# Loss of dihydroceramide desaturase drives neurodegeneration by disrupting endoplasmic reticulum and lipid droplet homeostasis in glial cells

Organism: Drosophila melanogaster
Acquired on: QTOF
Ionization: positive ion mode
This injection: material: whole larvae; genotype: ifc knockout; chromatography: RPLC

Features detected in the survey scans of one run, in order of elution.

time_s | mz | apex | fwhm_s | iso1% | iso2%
722 | 693.531 | 2.1e3 | 22 | - | -
725 | 876.121 | 2.4e3 | 12 | - | -
726 | 288.916 | 1.6e3 | 53 | - | -
727 | 1094.396 | 3.1e3 | 15 | - | -
727 | 1094.897 | 8.2e3 | 14 | 23 | -
727 | 1094.646 | 6.9e3 | 12 | 121 | -
728 | 1095.399 | 5.3e3 | 12 | - | -
728 | 875.918 | 1.8e3 | 13 | - | -
728 | 876.521 | 1.5e3 | 14 | - | -
729 | 876.321 | 1.9e3 | 13 | - | -
729 | 728.588 | 1.5e3 | 8 | - | -
729 | 662.476 | 4.4e3 | 10 | - | -
729 | 1095.649 | 3.9e3 | 15 | - | -
730 | 568.191 | 1.4e3 | 5 | - | -
731 | 303.226 | 1.4e3 | 42 | - | -
735 | 538.145 | 2.4e3 | 6 | 53 | 47
736 | 874.492 | 1.6e3 | 8 | - | -
737 | 696.457 | 1.8e3 | 6 | 50 | -
738 | 873.488 | 3.1e3 | 6 | - | -
738 | 723.054 | 1.8e3 | 11 | - | -
738 | 519.440 | 1.7e3 | 9 | 50 | -
738 | 541.430 | 1.4e3 | 7 | - | -
740 | 540.427 | 3.7e3 | 7 | - | -
741 | 288.916 | 1.5e3 | 21 | - | -
742 | 694.399 | 8.5e3 | 6 | 40 | 9
742 | 129.139 | 1.6e3 | 7 | - | -
744 | 551.425 | 4.1e3 | 8 | 47 | -
746 | 663.479 | 2.1e3 | 11 | - | -
747 | 662.475 | 5.7e3 | 9 | - | -
750 | 632.428 | 2.4e3 | 6 | - | -
751 | 700.491 | 4.4e3 | 7 | 44 | 17
752 | 827.467 | 1.8e3 | 6 | - | -
752 | 751.574 | 1.7e3 | 17 | - | -
752 | 538.145 | 1.6e3 | 5 | 40 | -
752 | 317.241 | 3.4e3 | 152 | - | -
753 | 545.456 | 2.6e3 | 7 | - | -
753 | 822.512 | 2.4e3 | 6 | 52 | -
753 | 805.486 | 1.6e3 | 7 | 57 | -
753 | 752.075 | 1.5e3 | 14 | - | -
755 | 726.507 | 3.6e3 | 8 | 48 | -
